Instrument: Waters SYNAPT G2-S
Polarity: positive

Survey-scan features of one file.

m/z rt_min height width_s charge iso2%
240.232 11.53 1.8e6 12 - -
425.155 11.53 3.5e4 17 - -
464.277 11.53 4.5e3 42 - -
441.129 11.53 4.4e3 17 - -
288.289 11.59 1.1e5 17 - -
313.273 11.59 4.3e3 83 - -
555.290 11.59 2.0e3 38 - -
537.280 11.59 1.9e3 55 - -
272.936 11.67 1.9e3 21 - -
339.289 11.73 1.4e4 54 1 -
533.283 11.73 8.9e3 42 1 -
209.154 11.73 5.2e3 12 - -
839.456 11.82 1.9e4 21 - -
839.656 11.82 1.6e4 21 - -
839.856 11.82 1.3e4 16 - -
475.280 11.82 9.0e3 42 1 -
581.306 11.82 3.9e3 71 - -
844.250 11.82 2.6e3 21 - -
555.266 11.82 2.3e3 34 - -
829.544 11.82 2.2e3 43 - -
301.075 11.82 2.1e3 84 - -
839.259 11.88 1.2e4 17 1 -
840.055 11.88 5.6e3 21 - -
621.299 11.88 4.5e3 62 - -
839.062 11.88 3.2e3 21 - -
844.051 11.88 2.9e3 21 - -
345.202 11.88 2.4e3 17 - -
475.139 11.94 2.9e4 45 1 17
491.112 11.94 8.2e3 41 1 53
350.253 11.94 7.5e3 38 1 -
563.296 11.94 3.3e3 62 1 -
609.298 11.94 1.8e3 54 - -
316.321 12.02 6.1e4 12 - -
119.086 12.02 8.9e3 17 - -
293.173 12.02 2.6e3 21 - -
327.289 12.02 2.3e3 62 - -
268.263 12.08 5.0e5 17 - -
393.308 12.08 4.7e5 12 - -
304.299 12.08 1.5e4 17 - -
258.279 12.16 2.3e4 17 - -
